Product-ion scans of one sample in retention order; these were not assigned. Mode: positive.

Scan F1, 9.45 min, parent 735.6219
# intense (over 30%)
735.6239
# moderate (5 to 30%)
184.0711 717.6105 370.3538 328.0796 369.3559 386.3279 437.4195
# faint (up to 5%)
185.0744 718.6124 628.2736 675.5668 327.0819 296.2310 367.3354 241.1972 455.4084 370.3630 135.1127 69.0468 385.3466 367.2840

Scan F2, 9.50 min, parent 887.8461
# intense (over 30%)
786.6027 887.8478
# moderate (5 to 30%)
535.5155 870.7954 184.0711 88.1133 852.7032 843.5911 535.4826 843.5562 800.7180 767.5819 870.7079
# faint (up to 5%)
577.5207 786.5593 180.9718 259.2061 870.7475

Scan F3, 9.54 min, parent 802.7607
# intense (over 30%)
802.7560 522.5239
# moderate (5 to 30%)
505.4237 784.7355 504.5130 599.5081 184.0753 601.5164 546.5174 784.7568 561.4862 785.6623 507.4420 533.4589
# faint (up to 5%)
543.4460 521.4971 540.5262 784.5647 742.5098 531.4343 557.4637 544.5076 543.4741 519.4416 800.0156 284.2937 219.1725 571.4473

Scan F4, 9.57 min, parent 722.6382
# intense (over 30%)
425.3768 722.6364 705.6135
# moderate (5 to 30%)
705.4850 407.3641 485.4079 485.3893 217.1976 203.1794 423.3591
# faint (up to 5%)
607.5635 189.1654 369.3595 705.5206 201.1612 102.1276 133.1048 299.2780 662.4943 275.2289 88.1127 215.1791 147.1169 687.5795 191.1833 59.0624 109.0997

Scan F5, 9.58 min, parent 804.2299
# intense (over 30%)
523.5207 522.5223 804.2369 785.7642 355.0709 413.2658 371.0996 541.5309 341.0157 540.5299
# moderate (5 to 30%)
445.1214 508.4401 546.4623 507.4355 523.5554 429.0952 297.0787 506.4281 785.7361 786.6508 223.0626 184.0757 284.2963 600.5037 547.4780 281.0531 207.0315 505.5013

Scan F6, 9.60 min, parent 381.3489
# intense (over 30%)
381.3522
# moderate (5 to 30%)
260.9551 280.1010 88.1144 278.9802 216.9502 103.1318
# faint (up to 5%)
147.1125 133.0980 102.1260 278.9625

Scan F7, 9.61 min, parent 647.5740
# intense (over 30%)
647.5668
# moderate (5 to 30%)
385.3538 369.3470 279.1900 263.2389
# faint (up to 5%)
367.3307 257.0932 135.1140 383.3112 279.2454 263.2543 161.1299

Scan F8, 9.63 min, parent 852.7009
# intense (over 30%)
852.6952 817.7548
# moderate (5 to 30%)
597.4740 561.5070 560.5140 557.4517 184.0726
# faint (up to 5%)
817.6794 536.5057 835.6766 816.7341 337.2760 555.4396 835.6476 559.4667 579.5414 815.7440 338.2750 578.5193 537.5077 531.4323 593.5184 535.5096 835.7495 792.6019 579.4957 551.4904 801.6356

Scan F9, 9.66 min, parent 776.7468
# intense (over 30%)
758.7276 776.7385
# moderate (5 to 30%)
264.2666 502.4918 520.5004
# faint (up to 5%)
563.5128 537.4923 479.3977

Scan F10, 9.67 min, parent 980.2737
# intense (over 30%)
980.2683
# moderate (5 to 30%)
429.0862 503.1046 355.0672 281.0489
# faint (up to 5%)
341.0161 221.0832 415.0345 963.2393 299.0613 295.1022 369.1212 359.0270 147.0658 207.0311 725.1553 225.0397

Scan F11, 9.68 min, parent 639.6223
# intense (over 30%)
621.6093
# moderate (5 to 30%)
369.3549 604.5302 313.2755 604.5490 622.3268 341.3093 639.6172 622.3060
# faint (up to 5%)
341.2898

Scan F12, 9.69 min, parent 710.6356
# intense (over 30%)
413.3760 710.6403 693.6082 395.3603 411.3607
# moderate (5 to 30%)
370.3517 369.3486 371.3514 393.3510 395.3788 591.5399 675.6384 367.3391 189.1660 173.1341 675.5925
# faint (up to 5%)
385.3465 367.3517 243.2135 215.1751 187.1485 412.3745 83.0835 301.2903 241.1917 411.3401

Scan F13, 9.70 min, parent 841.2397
# intense (over 30%)
355.0675 371.0994 429.0878 281.0500
# moderate (5 to 30%)
341.0161 841.2350 445.1187 297.0811 266.9984 223.0622 503.1024 299.0656 359.0238 573.4852 415.0348 207.0355 575.5068 285.0074 573.4738
# faint (up to 5%)
805.7397 221.0858 597.4810 601.5247 209.0143 599.4929 805.6793 268.9762 823.8001

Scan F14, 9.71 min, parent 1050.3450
# intense (over 30%)
1050.3564 184.0731
# moderate (5 to 30%)
88.1130 793.6589 1031.9395
# faint (up to 5%)
1046.5535

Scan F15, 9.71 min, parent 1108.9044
# intense (over 30%)
1108.9092 369.3523 705.5233
# moderate (5 to 30%)
1073.8523
# faint (up to 5%)
1091.9175 1025.5868 387.2453 1073.8969 349.2752 421.2649 265.2477 229.1934 403.2413 423.2732 179.1779 151.1523 705.5646 343.2598 263.2361 1048.5793 1048.7211 217.1911 369.2449 368.1609

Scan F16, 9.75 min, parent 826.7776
# intense (over 30%)
791.7411 535.5043
# moderate (5 to 30%)
766.5677 313.2724 809.7496 553.5120 551.4981
# faint (up to 5%)
507.4758

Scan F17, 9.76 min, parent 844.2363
# intense (over 30%)
546.4557 548.4707 598.4852 826.6927 545.4529 547.4688 572.4727 600.5023
# moderate (5 to 30%)
597.4824 571.4690 599.5005 574.4859 808.6815 573.4819 261.2204 544.4418
# faint (up to 5%)
543.4407 263.2350 602.5170 827.6942 262.2233

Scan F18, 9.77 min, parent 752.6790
# intense (over 30%)
752.6770
# moderate (5 to 30%)
537.4861 734.7319 493.4257 551.4981 479.4043 88.1145 507.4329 735.5116 717.6603 495.4401 481.4121
# faint (up to 5%)
367.3380 481.4490 563.4977 509.4392 535.4583 717.5690 368.3386 565.5139 338.2762 454.4455 735.4774 735.6994 225.2135 299.2534 479.4399 356.3551

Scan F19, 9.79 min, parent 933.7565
# intense (over 30%)
933.7629
# moderate (5 to 30%)
848.6743 601.5154 873.7023
# faint (up to 5%)
889.6492 875.6992 873.6122 848.7261 847.6779 59.0637 575.4868 597.4727

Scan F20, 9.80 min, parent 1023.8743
# intense (over 30%)
1023.8757
# moderate (5 to 30%)
184.0717 1005.8809 1005.9382
# faint (up to 5%)
739.6123 264.2655 605.6052 741.6226 587.5839 873.6802

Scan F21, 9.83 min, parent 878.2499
# intense (over 30%)
371.0976 878.2477 355.0670 429.0861 445.1150 281.0499
# moderate (5 to 30%)
341.0171 223.0632 297.0810 503.1079 266.9977 299.0610 359.0267 571.4650 519.1347 573.4846
# faint (up to 5%)
597.4860 221.0825 415.0333 599.5018 285.0062 225.0460 207.0323 577.1163

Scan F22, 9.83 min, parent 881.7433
# intense (over 30%)
881.7396
# moderate (5 to 30%)
355.0686 357.0645 371.0961 372.0983 356.0696 373.0981 281.0483 447.1150 431.0833 429.0858 374.1002 358.0674 341.0161 430.0874 266.9969 282.0509 343.0089 299.0629 342.0178 283.0467 445.1154 359.0696 297.0840 505.1039
# faint (up to 5%)
223.0638 298.0813 432.0912

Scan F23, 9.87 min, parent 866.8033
# intense (over 30%)
549.5177 551.5071 849.7913 866.8134 577.5170 849.7036 593.5184 547.4907 599.4858 575.5413 575.5082
# moderate (5 to 30%)
831.7709 545.4515 831.7930 521.4576 313.2750 593.5046 561.5054 605.5503 264.2660 601.5010 593.4413 591.5320 849.7713 849.6675 339.2795 575.4730 567.5309

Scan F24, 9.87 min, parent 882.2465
# intense (over 30%)
873.6896 560.4786 882.2371 863.7988 357.0729
# moderate (5 to 30%)
372.1014 623.4966 590.5518 373.1087 341.0216 374.0993 559.4467 356.0724 562.5005 608.5630 431.0958 197.0806 520.1307 224.0637 864.6955 281.0618 268.0027 355.0598 873.6574 561.4816 559.4837 299.0758 266.9993

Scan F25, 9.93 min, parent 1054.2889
# intense (over 30%)
1054.2854
# moderate (5 to 30%)
355.0687 429.0865 503.1043 281.0501 221.0840 1037.2612
# faint (up to 5%)
577.1203 341.0161 415.0346 295.1023 299.0609 369.1206 1050.8982 489.0536 359.0281 207.0317 266.9991 239.0945 225.0425 400.9831 1021.2332 799.1714 147.0658

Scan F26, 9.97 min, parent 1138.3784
# intense (over 30%)
1138.3684 371.1010 445.1165 102.1306 355.0632 429.0885 503.1028
# moderate (5 to 30%)
1120.9794 734.5515 355.0815 297.0842 1104.1692 281.0416 376.2159 281.0565
# faint (up to 5%)
519.1475 184.0723

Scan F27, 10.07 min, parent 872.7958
# intense (over 30%)
575.4930 599.4905 855.7272 577.5053 576.5026 574.4871 598.4868 573.4814
# moderate (5 to 30%)
597.4836 601.5039 837.7175 600.5022 261.2196 572.4720 262.2237
# faint (up to 5%)
869.9461 854.7208 263.2332 603.5204 313.2723 602.5177 314.2744 317.2446 318.2495 264.2396 579.5222

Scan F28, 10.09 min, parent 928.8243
# intense (over 30%)
928.8212
# moderate (5 to 30%)
88.1139
# faint (up to 5%)
911.7075 849.5303 102.1279 648.6129 593.2587 910.8423 613.5849 817.4991 847.5631 648.6393 893.6719 601.5036 576.4911 559.4824 911.7460 911.7652 877.5798 337.2716 599.5281 573.4954 910.8748

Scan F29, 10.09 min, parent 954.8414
# intense (over 30%)
355.0680 371.1001 356.0704 372.1012 102.1287 373.0967 357.0666 445.1187 429.0885 281.0497
# moderate (5 to 30%)
430.0876 431.0855 341.0170 447.1160 446.1198 297.0815 342.0163 358.0678 374.0970 282.0505 266.9950 223.0634 283.0492 299.0630 343.0126 432.0838 448.1193 503.1065

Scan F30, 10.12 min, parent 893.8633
# intense (over 30%)
858.7046 846.6579 876.7119 828.6760 88.1130 876.8360
# moderate (5 to 30%)
592.3853 576.3761 858.8162 594.3959 89.1164 324.1031 620.5756 603.5407 828.6274 323.1068 890.9421 863.5634 828.6516 823.1587 808.5660 806.5447 604.5380 591.5036 577.5245

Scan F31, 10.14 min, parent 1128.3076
# intense (over 30%)
1128.3091
# moderate (5 to 30%)
429.0887 355.0703 503.1064 1111.2843 281.0513
# faint (up to 5%)
221.0847 341.0183 295.1027 577.1244 415.0357 369.1222 299.0620 651.1457 1124.6780 1095.2528 207.0328 489.0552 359.0289 239.0960 266.9993 225.0439

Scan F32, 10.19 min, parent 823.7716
# intense (over 30%)
549.4785 550.4809 578.5131 525.4759 577.5085 526.4811 548.4759 524.4728 576.5020
# moderate (5 to 30%)
523.4641 552.4993 551.4892 553.5079 547.4760 554.5085 821.0835 575.4979
# faint (up to 5%)
580.5352 522.4443 806.7269 521.4468 265.2448 264.2394 605.5358 263.2395

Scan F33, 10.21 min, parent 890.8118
# intense (over 30%)
890.8076
# moderate (5 to 30%)
88.1134 579.5320
# faint (up to 5%)
873.7540 575.5050 577.5136 587.5039 603.5342 589.5208 872.8160 264.2684 789.6078 597.4724 873.7982 855.7131 872.8465 636.6286 605.5432 603.5610 592.5855 586.5748 589.4821 612.5061 873.8458 617.5173 634.6086 59.0634 887.9594

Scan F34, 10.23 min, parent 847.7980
# intense (over 30%)
574.4888 573.4851 550.4893 576.5041 552.5046
# moderate (5 to 30%)
549.4863 575.5018 830.7267 551.5021 548.4727 602.5197 547.4699 601.5149 812.7176 578.5191
# faint (up to 5%)
261.2205 845.0268 577.5167 313.2740

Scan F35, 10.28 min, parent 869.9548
# intense (over 30%)
782.5788 855.7525 599.4844
# moderate (5 to 30%)
782.6225 184.0751 834.7520 729.6364 572.5726 266.2687 782.5483 772.6066 88.1151
# faint (up to 5%)
261.2184

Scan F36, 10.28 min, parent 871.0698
# intense (over 30%)
573.4902 597.4843 575.4973 853.7234
# moderate (5 to 30%)
549.4827 599.5150 599.4991 783.5659 313.2731 571.4705 783.6613 835.7247 632.6262 587.5126 261.2213 599.5388 590.5741 569.4531 551.5180 184.0718
# faint (up to 5%)
239.2325 173.1225 588.5599 551.4931 203.1829 159.1166 601.5203 317.2436

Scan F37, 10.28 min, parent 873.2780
# intense (over 30%)
575.5000 599.4998
# moderate (5 to 30%)
855.7393 573.4851 577.5158
# faint (up to 5%)
601.5145 263.2376 837.7279 576.5056 313.2731 261.2214 600.5052

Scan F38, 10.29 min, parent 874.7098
# intense (over 30%)
576.5044 577.5077 601.5080 600.5043 857.7448 575.4982
# moderate (5 to 30%)
599.5003 574.4885 578.5196 579.5229 573.4839 839.7352 856.7439
# faint (up to 5%)
263.2364 603.5215 602.5198 264.2413 261.2213 871.9600 313.2732 262.2251

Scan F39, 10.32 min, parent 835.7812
# intense (over 30%)
562.4877 576.5035 538.4884 561.4849 537.4841 575.5005
# moderate (5 to 30%)
578.5182 577.5145 536.4752 535.4689 548.4703
# faint (up to 5%)
590.5196 564.5030 818.7273 263.2361 313.2720 563.4965 547.4708 589.5154 550.4868

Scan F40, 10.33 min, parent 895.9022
# intense (over 30%)
88.1130 866.7373 866.7098 89.1161
# moderate (5 to 30%)
808.5743 860.7111 577.3737 597.4739 878.7520 848.6756 598.4765 598.5791 579.5427 116.1447 848.6411 827.7133 600.5032 600.6104
# faint (up to 5%)
102.1301 808.6093 88.0791

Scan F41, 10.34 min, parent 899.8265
# intense (over 30%)
602.5179 882.7555 600.5026 601.5152 604.5338 599.4995 598.4877
# moderate (5 to 30%)
603.5306 597.4840 626.5183 576.5035 864.7450 625.5141 575.4996
# faint (up to 5%)
896.8883 261.2203 263.2361 552.5010 578.5179 337.2724 628.5347 339.2871 551.4999

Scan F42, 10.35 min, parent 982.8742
# intense (over 30%)
982.8687 102.1290
# faint (up to 5%)
965.7103 965.7460 88.1145 979.7137 589.5167 965.6598 599.5046 979.7520

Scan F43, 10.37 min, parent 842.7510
# intense (over 30%)
549.4835 577.5120 551.4994 523.4661 599.4962 842.7520
# moderate (5 to 30%)
264.2694 545.4874 825.7249 563.4961 239.2357 547.5106 625.5286 597.4815 521.4774 586.5891 558.5475
# faint (up to 5%)
585.5402 364.3584 237.2186 184.0724 586.5668 312.2732 551.5392 521.5080 265.2549 250.2556 313.2753

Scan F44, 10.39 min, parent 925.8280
# intense (over 30%)
908.7718 652.5353 628.5342 626.5182 576.5033 651.5313 578.5186 575.4996
# moderate (5 to 30%)
625.5148 627.5313 577.5135 604.5345 602.5201 313.2578 603.5315 601.5136 314.2616 315.2678 890.7572 922.8206
# faint (up to 5%)
630.5480 316.2699 339.2877 600.5010 297.2567 203.1797 624.5033 337.2729

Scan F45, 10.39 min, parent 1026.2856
# intense (over 30%)
1026.2806 371.1013 576.4952 429.0884 628.5366
# moderate (5 to 30%)
652.5388 355.0700 626.5137 575.5061 578.5291 853.7146 195.0319 281.0529 627.5250 445.1198 875.7767 651.5330 627.5882 925.7601 297.0815 341.0201 268.9811 577.5320 604.5323 853.7272 626.5308 102.1304 854.7327

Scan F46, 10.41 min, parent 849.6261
# intense (over 30%)
576.5027 575.4992 552.5026 551.4999
# moderate (5 to 30%)
550.4868 549.4835 578.5168 577.5125
# faint (up to 5%)
263.2365 239.2360 832.7390 604.5325

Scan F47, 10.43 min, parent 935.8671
# intense (over 30%)
935.8648 853.7144 102.1284 603.5360
# moderate (5 to 30%)
651.5393 103.1322 625.5137 627.5299 636.6207 116.1457 853.7518 575.5078 623.4888 577.5117 900.8535
# faint (up to 5%)
577.5255 918.8765 907.7892 625.4761 651.5038 575.5349 104.1346 60.0859 900.8036

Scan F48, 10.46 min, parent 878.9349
# intense (over 30%)
579.5176 578.5106 604.5241 577.5081 580.5250 603.5201 605.5286 581.5281
# moderate (5 to 30%)
576.5020 861.7685 602.5197 575.5007 601.5135
# faint (up to 5%)
843.7576 875.9670 860.8315 264.2397 263.2365 265.2531 607.5433

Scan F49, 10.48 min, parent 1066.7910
# intense (over 30%)
1066.7881
# moderate (5 to 30%)
371.0984 355.0674 357.0684 372.1035 356.0726 430.0899 445.1135 373.1025 447.1140 429.0906 874.7643 341.0174 281.0540
# faint (up to 5%)
906.7731 283.0468 880.7151 446.1121 880.7363 223.0640 448.1256 374.1051 905.7372 343.0151 446.1288 431.0789 1006.7661 505.1031

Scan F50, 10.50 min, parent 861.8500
# intense (over 30%)
588.5029 564.5016 576.5027 563.5004 587.4993 575.5004
# faint (up to 5%)
590.5129 589.5203 263.2346 562.4866

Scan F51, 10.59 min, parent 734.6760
# intense (over 30%)
184.0728 88.1142 734.6771
# moderate (5 to 30%)
627.2629 88.0800
# faint (up to 5%)
669.3348

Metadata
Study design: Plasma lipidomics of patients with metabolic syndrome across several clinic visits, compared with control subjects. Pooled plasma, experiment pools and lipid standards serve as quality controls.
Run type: pooled QC
Dataset: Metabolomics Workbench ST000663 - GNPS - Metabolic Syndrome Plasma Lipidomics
